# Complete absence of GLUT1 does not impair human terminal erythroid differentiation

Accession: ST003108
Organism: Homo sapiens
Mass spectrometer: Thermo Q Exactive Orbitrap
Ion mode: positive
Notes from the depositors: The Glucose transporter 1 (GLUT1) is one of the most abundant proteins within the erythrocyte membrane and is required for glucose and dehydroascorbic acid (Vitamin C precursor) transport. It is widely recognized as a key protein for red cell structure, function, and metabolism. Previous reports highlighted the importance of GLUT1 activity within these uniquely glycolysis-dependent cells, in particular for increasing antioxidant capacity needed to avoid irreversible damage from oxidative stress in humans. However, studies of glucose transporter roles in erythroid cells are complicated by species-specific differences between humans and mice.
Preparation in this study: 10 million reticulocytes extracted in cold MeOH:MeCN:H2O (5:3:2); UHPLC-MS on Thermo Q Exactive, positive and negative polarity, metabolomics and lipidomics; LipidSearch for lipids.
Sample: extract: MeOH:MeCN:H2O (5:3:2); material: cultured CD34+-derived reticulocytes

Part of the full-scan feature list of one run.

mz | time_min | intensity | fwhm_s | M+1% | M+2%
141.006 | 0.56 | 1.0e5 | 2 | - | -
162.967 | 0.56 | 1.0e5 | 2 | - | -
117.970 | 0.56 | 1.0e5 | 2 | - | -
343.144 | 0.56 | 9.9e4 | 2 | 43 | -
159.014 | 0.56 | 9.4e4 | 2 | - | -
126.967 | 0.56 | 8.6e4 | 2 | - | -
117.991 | 0.56 | 8.5e4 | 1 | - | -
265.015 | 0.56 | 7.7e4 | 1 | - | -
221.124 | 0.56 | 7.6e4 | 3 | - | -
186.981 | 0.56 | 7.5e4 | 2 | - | -
234.181 | 0.56 | 7.1e4 | 2 | - | -
79.499 | 0.56 | 7.0e4 | 2 | - | -
91.015 | 0.56 | 6.9e4 | 2 | - | -
162.441 | 0.56 | 6.9e4 | 2 | - | -
111.519 | 0.56 | 6.8e4 | 2 | - | -
246.119 | 0.56 | 6.5e4 | 2 | - | -
132.578 | 0.56 | 6.4e4 | 1 | - | -
75.033 | 0.56 | 6.2e4 | 2 | - | -
187.623 | 0.56 | 6.1e4 | 2 | - | -
165.051 | 0.56 | 5.9e4 | 1 | - | -
296.116 | 0.56 | 5.6e4 | 1 | - | -
100.967 | 0.56 | 5.4e4 | 2 | - | -
141.983 | 0.56 | 5.3e4 | 2 | - | -
66.020 | 0.56 | 5.3e4 | 2 | - | -
291.639 | 0.56 | 5.0e4 | 2 | - | -
232.922 | 0.56 | 5.0e4 | 2 | - | -
136.024 | 0.56 | 4.8e4 | 1 | - | -
244.946 | 0.56 | 4.8e4 | 2 | - | -
143.003 | 0.56 | 4.7e4 | 2 | - | -
117.980 | 0.56 | 4.7e4 | 2 | - | -
133.975 | 0.56 | 4.6e4 | 2 | - | -
89.545 | 0.56 | 4.5e4 | 2 | - | -
216.137 | 0.56 | 4.1e4 | 1 | - | -
140.985 | 0.56 | 3.9e4 | 2 | - | -
258.937 | 0.56 | 3.6e4 | 1 | - | -
103.123 | 0.56 | 3.5e4 | 2 | - | -
65.012 | 0.56 | 3.4e4 | 1 | - | -
114.957 | 0.56 | 3.2e4 | 2 | - | -
91.543 | 0.56 | 3.2e4 | 2 | - | -
227.944 | 0.56 | 3.0e4 | 1 | - | -
276.155 | 0.56 | 2.9e4 | 1 | - | -
257.939 | 0.56 | 2.9e4 | 1 | - | -
179.990 | 0.56 | 2.6e4 | 3 | - | -
158.972 | 0.56 | 2.5e4 | 2 | - | -
149.597 | 0.57 | 2.7e5 | 2 | - | -
200.972 | 0.57 | 2.5e5 | 2 | 18 | 18
124.024 | 0.57 | 1.9e5 | 2 | - | -
68.983 | 0.57 | 1.6e5 | 2 | - | -
94.546 | 0.57 | 1.5e5 | 2 | - | -
86.993 | 0.57 | 1.4e5 | 2 | - | -
307.143 | 0.57 | 1.3e5 | 1 | - | -
71.532 | 0.57 | 1.2e5 | 1 | - | -
145.954 | 0.57 | 1.1e5 | 2 | - | -
79.000 | 0.57 | 1.1e5 | 3 | - | -
259.142 | 0.57 | 8.5e4 | 2 | - | -
98.097 | 0.57 | 8.2e4 | 4 | - | -
94.592 | 0.57 | 7.6e4 | 2 | - | -
268.947 | 0.57 | 6.3e4 | 1 | - | -
183.149 | 0.57 | 6.3e4 | 3 | - | -
150.099 | 0.57 | 6.2e4 | 1 | - | -
115.123 | 0.57 | 5.3e4 | 3 | - | -
79.997 | 0.57 | 5.2e4 | 2 | - | -
118.035 | 0.57 | 4.9e4 | 2 | - | -
267.441 | 0.57 | 4.4e4 | 1 | - | -
127.096 | 0.57 | 4.3e4 | 1 | - | -
328.120 | 0.57 | 4.2e4 | 1 | - | -
126.022 | 0.57 | 3.7e4 | 1 | - | -
184.960 | 0.57 | 3.7e4 | 1 | - | -
258.144 | 0.57 | 3.6e4 | 2 | - | -
250.949 | 0.57 | 6.9e4 | 1 | - | -
262.139 | 0.57 | 4.5e4 | 1 | - | -
129.576 | 0.57 | 3.5e4 | 2 | - | -
139.098 | 0.58 | 2.3e5 | 3 | - | -
133.097 | 0.58 | 1.7e5 | 2 | - | -
127.123 | 0.58 | 7.3e4 | 4 | - | -
117.102 | 0.58 | 5.6e4 | 3 | - | -
115.087 | 0.58 | 5.1e4 | 1 | - | -
408.918 | 0.59 | 2.8e5 | 1 | - | -
304.892 | 0.59 | 2.6e5 | 2 | - | -
356.905 | 0.59 | 1.9e5 | 2 | - | -
440.866 | 0.59 | 1.7e5 | 1 | - | -
476.906 | 0.59 | 1.6e5 | 1 | - | -
492.880 | 0.59 | 1.5e5 | 1 | - | -
560.867 | 0.59 | 1.4e5 | 1 | - | -
135.003 | 0.59 | 1.2e5 | 3 | - | -
544.893 | 0.59 | 1.1e5 | 1 | - | -
320.866 | 0.59 | 9.8e4 | 1 | - | -
290.915 | 0.59 | 8.7e4 | 1 | - | -
236.905 | 0.59 | 8.0e4 | 2 | - | -
198.196 | 0.59 | 6.8e4 | 2 | - | -
508.854 | 0.59 | 6.5e4 | 1 | - | -
426.890 | 0.59 | 6.4e4 | 1 | - | -
503.318 | 0.59 | 4.8e4 | 3 | - | -
213.207 | 0.59 | 4.2e4 | 4 | - | -
169.094 | 0.59 | 2.1e5 | 2 | - | -
147.162 | 0.59 | 2.1e5 | 4 | - | -
298.187 | 0.59 | 1.7e5 | 3 | - | -
207.050 | 0.59 | 1.7e5 | 2 | - | -
177.061 | 0.59 | 1.6e5 | 2 | - | -
200.040 | 0.59 | 9.6e4 | 2 | - | -
216.014 | 0.59 | 7.2e4 | 1 | - | -
178.058 | 0.59 | 7.2e4 | 3 | - | -
193.035 | 0.59 | 6.1e4 | 1 | - | -
562.796 | 0.60 | 2.7e5 | 1 | - | -
532.846 | 0.60 | 2.4e5 | 1 | - | -
616.807 | 0.60 | 2.0e5 | 1 | - | -
752.782 | 0.60 | 1.9e5 | 1 | - | -
548.820 | 0.60 | 1.9e5 | 1 | - | -
668.821 | 0.60 | 1.7e5 | 2 | - | -
820.769 | 0.60 | 1.6e5 | 1 | - | -
684.795 | 0.60 | 1.6e5 | 1 | - | -
344.858 | 0.60 | 1.3e5 | 1 | - | -
358.833 | 0.60 | 1.3e5 | 1 | - | -
804.796 | 0.60 | 1.2e5 | 1 | - | -
700.769 | 0.60 | 1.2e5 | 1 | - | -
768.757 | 0.60 | 1.2e5 | 1 | - | -
844.779 | 0.60 | 1.0e5 | 1 | - | -
912.765 | 0.60 | 8.9e4 | 1 | - | -
564.795 | 0.60 | 8.7e4 | 1 | - | -
692.830 | 0.60 | 7.7e4 | 1 | - | -
160.968 | 0.60 | 5.5e4 | 1 | - | -
219.082 | 0.60 | 4.9e4 | 1 | - | -
213.090 | 0.60 | 4.3e4 | 2 | - | -
328.884 | 0.60 | 2.1e5 | 1 | - | -
623.006 | 0.60 | 1.8e5 | 1 | - | -
292.845 | 0.60 | 1.7e5 | 2 | - | -
776.791 | 0.60 | 1.6e5 | 2 | - | -
496.807 | 0.60 | 1.3e5 | 1 | - | -
850.720 | 0.60 | 1.2e5 | 1 | - | -
632.782 | 0.60 | 9.9e4 | 1 | - | -
278.869 | 0.60 | 8.5e4 | 1 | - | -
262.895 | 0.60 | 6.6e4 | 1 | - | -
205.154 | 0.61 | 1.3e5 | 4 | - | -
124.096 | 0.61 | 1.1e5 | 2 | - | -
491.890 | 0.61 | 9.3e4 | 2 | - | -
646.760 | 0.61 | 8.7e4 | 2 | - | -
165.988 | 0.61 | 2.7e5 | 3 | - | -
188.175 | 0.61 | 2.1e5 | 4 | - | -
192.998 | 0.61 | 1.9e5 | 3 | - | -
603.104 | 0.62 | 2.8e5 | 1 | - | -
149.993 | 0.62 | 2.8e5 | 1 | - | -
388.950 | 0.62 | 2.7e5 | 1 | - | -
241.008 | 0.62 | 2.5e5 | 2 | - | -
635.053 | 0.62 | 2.3e5 | 1 | - | -
222.988 | 0.62 | 2.3e5 | 2 | - | -
303.037 | 0.62 | 2.1e5 | 1 | - | -
661.063 | 0.62 | 2.1e5 | 2 | - | -
177.024 | 0.62 | 1.9e5 | 2 | - | -
390.947 | 0.62 | 1.7e5 | 2 | - | -
140.068 | 0.62 | 1.5e5 | 5 | - | -
677.037 | 0.62 | 2.8e5 | 1 | - | -
448.905 | 0.62 | 2.8e5 | 2 | - | -
418.954 | 0.62 | 2.7e5 | 2 | - | -
456.945 | 0.62 | 2.7e5 | 1 | - | -
446.908 | 0.62 | 2.7e5 | 2 | - | -
622.780 | 0.62 | 2.7e5 | 1 | - | -
506.864 | 0.62 | 2.7e5 | 2 | - | -
691.014 | 0.62 | 2.7e5 | 1 | - | -
693.011 | 0.62 | 2.7e5 | 1 | - | -
156.027 | 0.62 | 2.7e5 | 3 | - | -
434.929 | 0.62 | 2.6e5 | 1 | - | -
492.887 | 0.62 | 2.5e5 | 1 | - | -
624.777 | 0.62 | 2.4e5 | 1 | - | -
564.823 | 0.62 | 2.3e5 | 1 | - | -
608.803 | 0.62 | 2.3e5 | 1 | - | -
530.877 | 0.62 | 2.0e5 | 2 | - | -
511.095 | 0.62 | 1.6e5 | 2 | - | -
238.045 | 0.62 | 1.5e5 | 3 | - | -
287.244 | 0.62 | 1.5e5 | 1 | - | -
452.104 | 0.62 | 1.5e5 | 2 | - | -
792.953 | 0.62 | 1.5e5 | 1 | - | -
460.986 | 0.62 | 1.3e5 | 3 | - | -
215.964 | 0.62 | 1.3e5 | 3 | - | -
402.980 | 0.62 | 1.3e5 | 1 | - | -
666.762 | 0.62 | 1.2e5 | 2 | - | -
663.107 | 0.62 | 1.2e5 | 2 | - | -
376.970 | 0.62 | 1.0e5 | 2 | - | -
293.084 | 0.62 | 9.8e4 | 3 | - | -
221.042 | 0.63 | 2.8e5 | 2 | - | -
476.913 | 0.63 | 2.5e5 | 2 | - | -
74.097 | 0.63 | 2.4e5 | 1 | - | -
186.016 | 0.63 | 2.3e5 | 1 | - | -
270.797 | 0.63 | 2.3e5 | 2 | - | -
133.061 | 0.63 | 2.2e5 | 2 | - | -
546.851 | 0.63 | 2.1e5 | 2 | - | -
550.846 | 0.63 | 2.0e5 | 2 | - | -
256.820 | 0.63 | 1.8e5 | 2 | - | -
246.784 | 0.63 | 1.7e5 | 2 | - | -
101.071 | 0.63 | 1.7e5 | 2 | - | -
406.682 | 0.63 | 1.7e5 | 2 | - | -
263.073 | 0.63 | 1.6e5 | 3 | - | -
489.114 | 0.63 | 1.6e5 | 2 | - | -
171.016 | 0.63 | 1.6e5 | 2 | - | -
603.203 | 0.63 | 1.6e5 | 2 | - | -
191.066 | 0.63 | 1.5e5 | 2 | - | -
468.078 | 0.63 | 1.5e5 | 1 | - | -
275.067 | 0.63 | 1.5e5 | 2 | - | -
306.739 | 0.63 | 1.4e5 | 2 | - | -
244.787 | 0.63 | 1.4e5 | 3 | - | -
199.990 | 0.63 | 1.3e5 | 2 | - | -
420.659 | 0.63 | 1.3e5 | 2 | - | -
198.876 | 0.63 | 1.1e5 | 7 | - | -
680.739 | 0.63 | 1.0e5 | 1 | - | -
332.750 | 0.63 | 1.0e5 | 2 | - | -
100.917 | 0.63 | 9.7e4 | 3 | - | -
474.086 | 0.63 | 8.4e4 | 2 | - | -
410.950 | 0.63 | 7.8e4 | 2 | - | -
138.906 | 0.64 | 2.8e5 | 3 | - | -
320.966 | 0.64 | 2.4e5 | 2 | - | -
399.089 | 0.64 | 2.3e5 | 2 | - | -
156.877 | 0.64 | 2.3e5 | 3 | - | -
214.006 | 0.64 | 2.1e5 | 2 | - | -
304.742 | 0.64 | 2.1e5 | 2 | - | -
140.903 | 0.64 | 1.8e5 | 3 | - | -
336.940 | 0.64 | 1.8e5 | 2 | - | -
330.753 | 0.64 | 1.8e5 | 2 | - | -
287.938 | 0.64 | 1.8e5 | 2 | - | -
346.727 | 0.64 | 1.6e5 | 2 | - | -
348.724 | 0.64 | 1.5e5 | 2 | - | -
274.792 | 0.64 | 1.5e5 | 2 | - | -
394.899 | 0.64 | 1.5e5 | 2 | - | -
369.249 | 0.64 | 1.5e5 | 2 | - | -
245.954 | 0.64 | 1.5e5 | 2 | - | -
278.982 | 0.64 | 1.4e5 | 2 | - | -
378.925 | 0.64 | 1.2e5 | 2 | - | -
392.902 | 0.64 | 1.2e5 | 2 | - | -
422.656 | 0.64 | 1.2e5 | 2 | - | -
186.828 | 0.64 | 1.1e5 | 2 | - | -
439.037 | 0.64 | 1.0e5 | 1 | - | -
492.934 | 0.64 | 8.6e4 | 2 | - | -
191.102 | 0.64 | 2.8e5 | 2 | - | -
392.157 | 0.64 | 2.5e5 | 1 | - | -
193.982 | 0.64 | 2.4e5 | 3 | - | -
434.976 | 0.64 | 1.5e5 | 4 | - | -
74.024 | 0.64 | 1.3e5 | 2 | - | -
338.985 | 0.64 | 1.3e5 | 5 | - | -
156.042 | 0.64 | 1.3e5 | 5 | - | -
303.912 | 0.64 | 1.3e5 | 2 | - | -
254.823 | 0.64 | 1.3e5 | 2 | - | -
200.859 | 0.64 | 1.1e5 | 2 | - | -
254.836 | 0.64 | 1.1e5 | 3 | - | -
109.029 | 0.64 | 1.1e5 | 3 | - | -
216.063 | 0.64 | 1.0e5 | 2 | - | -
279.047 | 0.64 | 9.7e4 | 3 | - | -
258.817 | 0.64 | 9.5e4 | 2 | - | -
231.938 | 0.64 | 8.8e4 | 3 | - | -
223.972 | 0.64 | 8.1e4 | 2 | - | -
126.022 | 0.64 | 7.8e4 | 10 | - | -
240.859 | 0.64 | 6.0e4 | 2 | - | -
351.068 | 0.65 | 2.8e5 | 2 | - | -
127.039 | 0.65 | 2.4e5 | 4 | - | -
152.022 | 0.65 | 2.1e5 | 2 | - | -
73.066 | 0.65 | 1.6e5 | 4 | - | -
138.053 | 0.65 | 1.4e5 | 1 | - | -
172.030 | 0.65 | 1.3e5 | 2 | - | -
87.045 | 0.65 | 1.2e5 | 3 | - | -
176.041 | 0.65 | 1.2e5 | 1 | - | -
325.112 | 0.65 | 1.1e5 | 2 | - | -
335.063 | 0.65 | 1.1e5 | 2 | - | -
182.902 | 0.65 | 7.6e4 | 7 | - | -
312.795 | 0.65 | 7.5e4 | 2 | - | -
109.101 | 0.65 | 7.1e4 | 2 | - | -
144.065 | 0.65 | 2.4e5 | 3 | - | -
335.094 | 0.65 | 2.1e5 | 2 | - | -
216.881 | 0.65 | 1.2e5 | 5 | - | -
178.071 | 0.65 | 9.9e4 | 3 | - | -
411.296 | 0.65 | 8.7e4 | 1 | - | -
380.969 | 0.65 | 8.6e4 | 2 | - | -
186.131 | 0.65 | 7.6e4 | 5 | - | -
88.084 | 0.65 | 6.3e4 | 3 | - | -
298.818 | 0.65 | 5.4e4 | 2 | - | -
333.063 | 0.66 | 2.3e5 | 2 | - | -
260.053 | 0.66 | 1.8e5 | 3 | - | -
542.067 | 0.66 | 1.6e5 | 1 | - | -
80.050 | 0.66 | 1.4e5 | 3 | - | -
69.071 | 0.66 | 1.4e5 | 4 | - | -
212.851 | 0.66 | 1.3e5 | 8 | - | -
138.055 | 0.66 | 1.1e5 | 2 | - | -
428.036 | 0.66 | 9.6e4 | 3 | - | -
222.888 | 0.66 | 8.4e4 | 7 | - | -
230.943 | 0.66 | 7.8e4 | 8 | - | -
189.123 | 0.66 | 7.4e4 | 4 | - | -
314.792 | 0.66 | 5.5e4 | 1 | - | -
101.097 | 0.66 | 2.1e5 | 4 | - | -
386.025 | 0.66 | 1.9e5 | 1 | - | -
83.086 | 0.66 | 1.1e5 | 66 | - | -
392.033 | 0.66 | 9.9e4 | 2 | - | -
137.081 | 0.67 | 2.8e5 | 2 | - | -
231.097 | 0.67 | 2.5e5 | 1 | - | -
136.062 | 0.67 | 2.3e5 | 2 | - | -
119.070 | 0.67 | 1.8e5 | 1 | - | -
88.022 | 0.67 | 1.5e5 | 1 | - | -
101.060 | 0.67 | 1.5e5 | 2 | - | -
71.050 | 0.67 | 7.5e4 | 3 | - | -
344.090 | 0.67 | 2.8e5 | 1 | - | -
162.022 | 0.67 | 2.8e5 | 1 | - | -
178.122 | 0.67 | 2.7e5 | 1 | - | -
659.138 | 0.67 | 2.5e5 | 1 | - | -
651.114 | 0.67 | 2.5e5 | 1 | - | -
388.114 | 0.67 | 2.5e5 | 1 | - | -
426.153 | 0.67 | 2.4e5 | 1 | - | -
174.149 | 0.67 | 2.4e5 | 1 | - | -
194.117 | 0.67 | 2.4e5 | 2 | - | -
130.086 | 0.67 | 2.3e5 | 2 | - | -
290.188 | 0.67 | 2.3e5 | 1 | - | -
404.088 | 0.67 | 2.1e5 | 1 | - | -
248.149 | 0.67 | 2.1e5 | 1 | - | -
412.138 | 0.67 | 2.0e5 | 1 | - | -
585.374 | 0.67 | 2.0e5 | 1 | - | -
162.076 | 0.67 | 1.9e5 | 1 | - | -
675.112 | 0.67 | 1.9e5 | 1 | - | -
344.058 | 0.67 | 1.8e5 | 1 | - | -
224.128 | 0.67 | 1.7e5 | 2 | - | -
123.117 | 0.67 | 1.7e5 | 1 | - | -
418.125 | 0.67 | 1.7e5 | 1 | - | -
213.123 | 0.67 | 1.7e5 | 1 | - | -
191.048 | 0.67 | 1.7e5 | 1 | - | -
306.093 | 0.67 | 1.6e5 | 2 | - | -
217.129 | 0.67 | 1.6e5 | 1 | - | -
342.073 | 0.67 | 1.5e5 | 1 | - | -
349.054 | 0.67 | 1.5e5 | 2 | - | -
189.073 | 0.67 | 1.5e5 | 1 | - | -
492.125 | 0.67 | 1.5e5 | 1 | - | -
424.101 | 0.67 | 1.5e5 | 2 | - | -
434.779 | 0.67 | 1.4e5 | 1 | - | -
288.118 | 0.67 | 1.3e5 | 1 | - | -
235.185 | 0.67 | 1.3e5 | 2 | - | -
215.016 | 0.67 | 1.3e5 | 2 | - | -
360.032 | 0.67 | 1.3e5 | 2 | - | -
466.005 | 0.67 | 1.3e5 | 2 | - | -
150.058 | 0.67 | 1.3e5 | 2 | - | -
193.138 | 0.67 | 1.3e5 | 1 | - | -
148.097 | 0.67 | 1.2e5 | 3 | - | -
385.999 | 0.67 | 1.2e5 | 1 | - | -
215.139 | 0.67 | 1.2e5 | 1 | - | -
358.046 | 0.67 | 1.2e5 | 1 | - | -
463.942 | 0.67 | 1.2e5 | 2 | - | -
548.183 | 0.67 | 1.1e5 | 1 | - | -
123.044 | 0.67 | 1.1e5 | 2 | - | -
256.079 | 0.67 | 1.1e5 | 2 | - | -
328.074 | 0.67 | 1.1e5 | 2 | - | -
169.035 | 0.67 | 9.6e4 | 1 | - | -
431.995 | 0.67 | 9.3e4 | 1 | - | -
263.684 | 0.67 | 9.2e4 | 1 | - | -
402.130 | 0.67 | 8.6e4 | 1 | - | -
210.112 | 0.67 | 8.3e4 | 2 | - | -
234.097 | 0.67 | 7.9e4 | 2 | - | -
242.152 | 0.67 | 7.3e4 | 1 | - | -
216.159 | 0.67 | 6.4e4 | 2 | - | -
245.060 | 0.67 | 6.2e4 | 3 | - | -
198.097 | 0.68 | 2.6e5 | 13 | - | -
261.037 | 0.68 | 2.4e5 | 4 | - | -
302.196 | 0.68 | 2.3e5 | 2 | - | -
192.987 | 0.68 | 1.7e5 | 9 | - | -
180.086 | 0.68 | 1.4e5 | 11 | - | -
450.031 | 0.68 | 1.2e5 | 3 | - | -
163.060 | 0.68 | 1.2e5 | 6 | - | -
407.981 | 0.68 | 1.0e5 | 2 | - | -
487.987 | 0.68 | 9.5e4 | 3 | - | -
509.969 | 0.68 | 9.1e4 | 3 | - | -
225.015 | 0.68 | 7.2e4 | 3 | - | -
270.966 | 0.68 | 5.3e4 | 4 | - | -
160.920 | 0.68 | 5.8e4 | 5 | - | -
100.989 | 0.69 | 5.9e4 | 4 | - | -
195.003 | 0.70 | 1.6e5 | 9 | - | -
113.000 | 0.70 | 1.5e5 | 7 | - | -
283.018 | 0.70 | 1.4e5 | 8 | - | -
140.011 | 0.70 | 1.2e5 | 5 | - | -
173.021 | 0.70 | 1.0e5 | 9 | - | -
249.999 | 0.70 | 9.7e4 | 9 | - | -
273.037 | 0.70 | 7.6e4 | 8 | - | -
313.029 | 0.70 | 7.5e4 | 4 | - | -
298.992 | 0.70 | 6.0e4 | 5 | - | -
312.795 | 0.70 | 5.8e4 | 3 | - | -
124.039 | 0.70 | 4.9e4 | 6 | - | -
380.969 | 0.70 | 4.6e4 | 2 | - | -
316.836 | 0.70 | 4.2e4 | 3 | - | -
476.961 | 0.70 | 4.2e4 | 3 | - | -
140.903 | 0.70 | 4.2e4 | 4 | - | -
176.894 | 0.70 | 3.8e4 | 6 | - | -
290.813 | 0.70 | 3.1e4 | 3 | - | -
174.896 | 0.70 | 2.5e5 | 7 | - | -
238.862 | 0.70 | 1.6e5 | 7 | - | -
145.097 | 0.70 | 1.2e5 | 3 | - | -
234.025 | 0.70 | 1.0e5 | 9 | - | -
79.022 | 0.70 | 7.6e4 | 7 | - | -
240.859 | 0.70 | 7.0e4 | 3 | - | -
300.862 | 0.70 | 6.2e4 | 4 | - | -
129.052 | 0.70 | 5.9e4 | 4 | - | -
273.090 | 0.70 | 5.3e4 | 61 | - | -
408.007 | 0.70 | 3.9e4 | 1 | - | -
216.014 | 0.71 | 1.6e5 | 10 | - | -
254.836 | 0.71 | 8.5e4 | 3 | - | -
294.854 | 0.71 | 6.1e4 | 4 | - | -
232.959 | 0.71 | 5.3e4 | 3 | - | -
219.047 | 0.71 | 4.6e4 | 60 | - | -
314.792 | 0.71 | 3.9e4 | 3 | - | -
372.101 | 0.71 | 3.5e4 | 63 | - | -
298.818 | 0.71 | 3.2e4 | 2 | - | -
253.970 | 0.71 | 5.9e4 | 5 | - | -
